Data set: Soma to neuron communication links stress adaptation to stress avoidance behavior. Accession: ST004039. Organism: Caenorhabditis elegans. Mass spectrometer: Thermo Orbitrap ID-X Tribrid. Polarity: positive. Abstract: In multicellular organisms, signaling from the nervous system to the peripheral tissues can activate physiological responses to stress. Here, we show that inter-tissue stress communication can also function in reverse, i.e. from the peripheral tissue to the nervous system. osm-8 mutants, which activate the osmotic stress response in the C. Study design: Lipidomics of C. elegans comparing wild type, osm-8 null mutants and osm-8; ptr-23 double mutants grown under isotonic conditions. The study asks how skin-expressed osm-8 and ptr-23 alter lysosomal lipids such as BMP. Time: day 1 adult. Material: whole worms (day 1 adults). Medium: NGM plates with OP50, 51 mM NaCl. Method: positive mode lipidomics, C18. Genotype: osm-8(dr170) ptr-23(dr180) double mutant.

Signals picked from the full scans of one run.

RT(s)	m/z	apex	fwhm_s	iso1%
381	418.2798	2.3e5	195	-
381	290.1962	2.3e5	169	-
381	766.5014	1.4e5	11	-
382	446.2747	2.3e5	149	-
382	781.5754	2.3e5	8	-
382	748.4904	1.5e5	9	-
382	474.3059	1.4e5	108	-
384	404.2642	4.4e5	166	-
384	488.3945	4.3e5	14	26
384	465.3182	2.6e5	18	-
384	803.5988	1.7e5	15	-
384	490.3373	1.5e5	152	-
386	738.5069	1.4e6	12	45
386	390.2486	4.5e5	163	-
386	419.3154	3.0e5	40	35
386	462.3060	2.7e5	134	-
386	406.2798	2.1e5	161	-
386	344.2431	1.8e5	163	-
387	460.3632	1.4e6	41	27
387	364.2330	5.5e5	163	-
387	350.2173	4.6e5	163	-
387	842.5904	4.6e5	12	65
387	312.3261	3.8e5	8	-
387	466.3009	2.0e5	114	-
387	769.5758	1.5e5	8	-
389	486.4517	7.9e5	8	39
389	798.5044	5.3e5	11	69
389	758.4755	4.5e5	8	38
389	802.5957	3.5e5	14	-
389	756.5172	2.6e5	11	49
390	799.5674	5.3e5	21	-
390	814.5597	4.9e5	9	42
390	538.3868	4.3e5	8	-
390	812.5434	3.6e5	14	53
390	864.5743	1.5e5	9	-
392	688.4910	5.6e5	8	42
392	438.3788	1.6e5	55	-
392	930.5230	1.4e5	12	70
393	727.5099	4.7e5	11	-
393	864.4939	4.1e5	11	-
393	808.5495	3.0e5	11	-
393	385.3311	2.5e5	9	-
395	838.5584	1.4e6	9	52
395	943.6526	2.6e5	11	74
395	774.5062	2.2e5	8	-
395	826.4571	2.1e5	9	-
396	827.4896	6.6e5	11	-
396	1250.2938	4.8e5	8	124
396	837.5279	4.6e5	11	116
396	338.3418	3.4e5	8	-
396	1261.7875	2.0e5	9	105
396	957.6692	1.6e5	8	-
398	383.3882	8.5e5	8	26
398	826.4711	5.8e5	11	54
398	913.6416	3.2e5	11	63
398	927.6576	2.5e5	11	71
398	887.6014	1.8e5	11	-
398	825.8985	1.4e5	8	-
399	824.5789	5.5e5	21	44
399	854.5898	3.5e5	12	56
399	849.0218	3.1e5	11	-
399	865.4978	2.0e5	11	-
401	875.5384	3.3e5	8	110
401	776.5431	2.8e5	12	-
401	794.5331	2.1e5	9	-
402	676.4909	3.7e5	8	39
402	810.5640	3.5e5	20	53
404	350.2172	4.3e5	37	-
404	840.5748	3.5e5	9	-
404	470.4202	2.4e5	8	-
404	374.2535	2.3e5	59	-
404	566.4412	1.9e5	6	-
404	480.2801	1.7e5	40	-
405	786.5640	1.2e6	9	46
405	820.5482	7.4e5	9	50
405	852.5738	3.7e5	15	58
407	822.5640	1.1e6	14	-
407	829.5827	6.9e5	8	-
407	406.2434	4.7e5	38	26
407	420.2590	4.0e5	58	-
407	432.2954	2.4e5	38	-
407	1012.6616	1.4e5	14	-
408	488.3944	3.0e5	20	28
408	478.3008	2.1e5	26	-
408	769.5755	1.4e5	8	-
410	726.5067	1.1e6	12	43
410	956.2796	1.8e5	11	-
410	465.3181	1.7e5	17	-
410	717.4613	1.7e5	26	-
411	714.5066	9.1e5	23	48
411	808.5479	3.1e5	14	51
411	844.6053	1.9e5	15	54
411	762.5276	1.8e5	20	-
411	956.6137	1.5e5	21	-
411	796.5125	1.4e5	12	-
411	366.2484	1.4e5	20	-
413	830.5898	1.3e6	12	56
413	346.2223	5.2e5	59	-
413	836.5195	5.1e5	8	56
413	774.5055	4.8e5	8	42
413	812.5221	4.2e5	9	-
413	384.3835	4.1e5	17	25
413	756.5169	1.6e5	11	-
415	413.2660	3.7e5	23	-
415	744.5174	2.2e5	11	41
415	872.5903	2.0e5	6	-
416	842.5901	5.1e5	11	56
416	364.2329	4.6e5	40	-
416	404.2641	3.9e5	58	21
416	402.2484	2.2e5	79	-
416	406.2797	1.9e5	24	-
416	478.3889	1.8e5	55	-
416	372.2743	1.4e5	56	-
418	762.5643	2.1e5	12	-
419	778.5590	2.2e5	9	-
421	670.4677	1.4e5	6	-
422	802.5756	5.7e5	8	-
422	802.5873	5.4e5	11	49
422	826.5598	2.7e5	9	72
422	802.4741	2.5e5	9	-
422	889.6425	1.7e5	9	-
422	814.0296	1.5e5	6	-
422	903.6579	1.4e5	6	-
424	1241.9404	1.0e6	6	72
424	840.4936	2.7e5	9	41
425	786.5032	6.3e5	11	38
425	798.5279	2.6e5	11	51
425	906.5225	1.4e5	14	-
427	812.5796	4.8e5	12	47
427	362.2536	1.5e5	41	-
427	778.5007	1.5e5	6	-
428	758.5327	3.5e5	11	44
428	955.9450	1.8e5	26	97
430	780.5169	3.6e5	8	51
430	854.5900	3.3e5	20	-
430	852.5736	2.9e5	20	-
430	422.3991	2.2e5	6	-
430	899.2277	1.9e5	6	132
430	506.3321	1.7e5	17	-
430	385.1833	1.4e5	15	-
431	812.5197	8.0e5	11	55
431	466.4252	4.7e5	8	-
431	750.5066	4.4e5	9	38
431	774.5643	2.2e5	11	51
431	826.5954	2.1e5	15	59
431	402.2848	1.6e5	67	-
433	836.5786	3.1e5	11	63
433	464.2851	2.7e5	38	-
433	488.3943	2.3e5	9	-
433	1087.6467	1.4e5	6	-
434	848.5913	3.0e5	11	61
434	676.5506	2.9e5	8	51
434	427.3779	2.1e5	8	-
436	800.5797	1.3e6	9	53
436	816.5538	5.3e5	8	50
436	712.4909	2.0e5	8	-
436	1102.2043	1.4e5	8	-
437	866.5098	2.7e5	12	46
437	915.6591	2.2e5	9	43
437	839.5420	2.0e5	8	104
437	814.5954	1.8e5	9	38
437	945.6690	1.8e5	6	54
437	932.5390	1.8e5	9	54
437	466.2644	1.6e5	62	-
437	851.0354	1.5e5	9	-
437	1254.3208	1.4e5	6	-
439	484.4358	1.2e6	8	32
439	828.5938	9.5e5	9	34
439	832.6056	3.4e5	21	46
439	1253.8191	2.3e5	8	-
439	828.4868	2.0e5	12	-
440	584.4518	7.8e5	8	33
440	788.5218	4.0e5	9	41
440	828.5116	2.9e5	12	-
440	818.5910	2.4e5	12	56
440	707.5934	1.8e5	8	-
442	419.3858	6.5e5	8	23
442	442.4617	4.0e5	8	39
442	414.4304	3.8e5	8	-
442	361.3827	2.9e5	8	-
442	874.5430	2.2e5	6	-
443	413.2660	3.6e5	18	-
443	327.1412	1.5e5	15	-
445	436.3419	7.8e5	17	29
445	399.3831	6.5e5	8	34
445	408.2590	3.8e5	14	-
445	730.5287	3.4e5	11	-
445	436.2539	2.8e5	62	-
445	905.5144	2.1e5	6	-
445	378.2485	2.0e5	15	-
446	774.5041	1.1e6	9	50
446	810.5766	4.3e5	8	57
446	883.5321	1.9e5	6	-
446	916.5479	1.9e5	8	-
446	888.5170	1.8e5	6	52
446	344.2430	1.5e5	23	-
448	702.5066	1.3e6	11	42
448	690.5065	5.9e5	12	32
448	760.5480	3.0e5	9	69
448	856.6054	2.1e5	12	64
